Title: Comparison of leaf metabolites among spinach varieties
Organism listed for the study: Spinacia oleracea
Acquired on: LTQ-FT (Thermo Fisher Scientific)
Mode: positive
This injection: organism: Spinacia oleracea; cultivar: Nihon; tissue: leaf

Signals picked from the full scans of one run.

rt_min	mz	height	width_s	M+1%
40.84	304.637	4.7e3	31	-
40.88	483.271	1.6e4	33	-
40.88	280.248	9.9e3	27	-
40.88	1141.647	6.6e3	13	-
40.88	304.645	5.0e3	23	-
40.91	380.023	5.5e3	14	-
40.94	760.600	2.3e4	143	41
40.94	612.288	8.2e3	17	-
40.97	379.038	3.0e4	48	-
40.97	1133.740	1.0e4	26	-
41.00	377.041	4.5e4	11	-
41.00	540.934	8.9e3	23	-
41.00	520.348	8.8e3	9	-
41.00	188.019	7.2e3	23	-
41.00	253.086	5.3e3	23	-
41.06	1103.700	1.0e4	64	-
41.06	353.268	9.9e3	12	-
41.06	143.118	8.5e3	13	-
41.06	532.335	8.0e3	14	-
41.09	1160.661	1.4e4	16	-
41.09	541.615	1.1e4	20	-
41.09	783.572	9.2e3	59	-
41.12	338.341	1.9e4	55	-
41.12	1123.591	9.8e3	12	-
41.12	761.619	5.3e3	30	-
41.14	142.097	2.8e4	24	-
41.14	380.795	7.6e3	19	-
41.19	266.232	2.8e4	49	-
41.19	609.264	2.5e4	15	30
41.22	291.702	2.4e4	9	35
41.22	291.704	2.2e4	11	39
41.22	291.710	2.1e4	12	-
41.22	291.712	1.9e4	11	-
41.22	788.607	8.8e3	12	-
41.25	1159.993	1.9e4	51	-
41.25	633.414	1.2e4	14	-
41.30	761.572	1.5e4	36	-
41.35	1160.327	2.3e4	38	-
41.35	415.197	1.1e4	9	-
41.37	610.268	7.9e3	7	-
41.37	327.271	7.0e3	26	-
41.40	376.029	2.1e4	116	-
41.40	743.540	1.1e4	21	-
41.40	553.595	9.4e3	79	-
41.40	786.621	6.9e3	12	-
41.40	188.018	6.8e3	47	-
41.43	1159.658	1.2e4	23	-
41.43	143.118	1.1e4	38	-
41.43	1160.996	8.4e3	28	-
41.46	380.285	9.3e3	82	-
41.46	811.380	7.3e3	64	-
41.46	224.185	6.5e3	12	-
41.49	609.263	2.0e4	67	-
41.49	447.250	1.2e4	31	-
41.49	610.211	6.6e3	32	-
41.52	376.043	2.0e4	5	-
41.55	377.041	4.4e4	45	-
41.57	810.433	1.2e4	26	-
41.60	469.353	4.1e4	79	-
41.60	612.207	1.0e4	23	-
41.60	415.448	8.0e3	13	-
41.63	551.351	1.1e4	20	-
41.63	783.573	6.1e3	11	-
41.63	236.177	3.4e3	14	-
41.66	378.030	2.3e4	20	-
41.66	394.307	8.9e3	29	-
41.66	1123.619	5.3e3	13	-
41.75	553.261	1.2e4	44	-
41.78	338.341	2.2e4	29	-
41.78	454.282	6.6e3	7	-
41.78	380.037	6.2e3	33	-
41.81	541.281	3.0e4	24	-
41.81	609.262	1.9e4	21	36
41.81	249.206	1.6e4	165	-
41.81	817.513	1.3e4	27	-
41.81	188.019	9.6e3	42	-
41.81	415.197	8.8e3	32	-
41.87	254.175	2.5e4	8	-
41.87	380.287	7.4e3	28	-
41.91	266.232	2.4e4	8	-
41.91	761.573	1.6e4	32	-
41.94	810.399	3.0e4	101	-
41.94	380.293	1.4e4	99	-
41.94	189.018	9.5e3	35	-
41.94	143.117	9.1e3	15	-
42.04	236.184	4.6e4	51	-
42.04	379.038	3.2e4	33	-
42.07	338.341	1.7e4	17	-
42.10	266.232	2.6e4	15	-
42.10	142.097	1.8e4	15	-
42.13	836.536	1.1e4	11	-
42.13	380.796	5.7e3	11	-
42.19	541.281	2.5e4	41	-
42.19	280.248	1.1e4	40	-
42.19	612.207	1.0e4	42	-
42.23	609.264	1.9e4	31	-
42.23	1140.654	1.7e4	15	-
42.23	955.594	9.7e3	17	-
42.23	391.284	5.7e3	43	-
42.26	607.264	2.2e4	50	-
42.26	852.560	7.7e3	11	-
42.29	142.097	2.2e4	28	-
42.29	338.341	1.9e4	20	27
42.32	235.177	1.9e4	44	-
42.32	376.043	1.7e4	10	-
42.32	1125.684	1.5e4	50	-
42.32	380.024	6.1e3	64	-
42.42	810.433	1.2e4	40	-
42.46	954.640	2.0e4	14	-
42.46	761.617	7.3e3	29	-
42.46	224.185	4.6e3	10	-
42.49	188.018	8.6e3	28	-
42.49	811.384	7.7e3	20	-
42.53	266.234	1.7e4	16	-
42.53	609.264	1.6e4	20	-
42.56	614.470	6.6e3	16	-
42.56	488.764	4.4e3	16	-
42.59	954.593	4.1e4	28	-
42.63	608.267	9.4e3	30	-
42.66	188.019	8.9e3	32	-
42.73	142.097	1.9e4	8	-
42.76	488.260	6.6e3	20	-
42.76	235.166	6.1e3	16	-
42.80	266.232	2.8e4	51	-
42.80	477.309	1.3e4	36	-
42.83	761.573	2.6e4	20	-
42.83	380.294	1.7e4	48	-
42.83	377.035	5.1e3	24	-
42.86	853.476	2.2e4	48	-
42.86	616.493	1.1e4	28	-
42.93	757.526	2.6e4	56	-
42.93	776.525	2.3e4	28	-
42.93	810.935	1.0e4	14	-
42.93	787.591	1.0e4	18	-
42.93	306.745	9.7e3	18	-
42.96	614.468	1.4e4	26	-
42.96	938.500	5.5e3	20	-
43.00	949.578	1.4e4	36	-
43.00	777.512	7.6e3	16	-
43.03	613.502	2.4e4	78	50
43.03	775.568	1.8e4	72	-
43.03	1073.842	9.3e3	14	-
43.03	376.023	8.5e3	40	-
43.03	387.760	5.2e3	12	-
43.07	480.283	1.9e4	115	-
43.07	188.019	1.5e4	48	-
43.07	338.342	1.4e4	56	-
43.07	470.357	1.0e4	30	-
43.07	612.209	9.8e3	12	-
43.07	304.637	4.3e3	10	-
43.10	142.097	2.8e4	24	-
43.10	1261.695	8.8e3	12	-
43.10	956.521	3.8e3	16	-
43.13	852.807	1.6e4	26	-
43.13	975.546	1.4e4	111	-
43.13	800.582	1.1e4	16	-
43.13	762.609	9.0e3	24	-
43.17	488.773	4.4e4	109	-
43.17	378.029	1.9e4	58	-
43.17	969.636	1.8e4	62	-
43.17	1103.704	1.6e4	34	-
43.17	382.029	1.4e4	117	-
43.17	613.513	1.1e4	66	-
43.17	937.499	8.8e3	20	-
43.17	1280.212	8.5e3	20	-
43.17	477.320	7.2e3	12	-
43.20	376.031	2.5e4	38	-
43.20	937.635	1.3e4	82	80
43.20	306.738	1.1e4	40	-
43.20	728.524	1.0e4	44	-
43.20	621.271	9.9e3	24	-
43.20	760.642	6.7e3	32	-
43.20	776.477	5.7e3	16	-
43.23	376.043	3.9e4	8	-
43.23	957.626	2.4e4	86	-
43.23	1120.730	1.9e4	48	-
43.23	596.476	1.0e4	14	-
43.23	811.383	7.2e3	36	-
43.27	776.506	2.1e4	90	-
43.27	763.595	2.1e4	62	-
43.27	843.455	1.9e4	80	53
43.27	394.330	1.7e4	12	-
43.27	726.360	1.6e4	48	-
43.27	480.784	1.1e4	60	-
43.27	143.118	1.0e4	14	-
43.27	780.587	7.5e3	20	-
43.27	387.761	5.9e3	14	-
43.30	775.553	3.1e4	74	-
43.30	306.742	2.4e4	94	-
43.30	387.769	1.1e4	14	-
43.33	380.284	2.0e4	66	-
43.33	614.470	1.8e4	70	-
43.33	774.566	1.0e4	34	-
43.33	1165.336	7.5e3	14	-
43.33	775.584	7.3e3	14	-
43.36	775.502	3.6e4	86	-
43.36	937.541	3.0e4	96	57
43.36	761.573	2.2e4	12	-
43.36	644.592	2.1e4	58	-
43.36	380.796	1.5e4	77	-
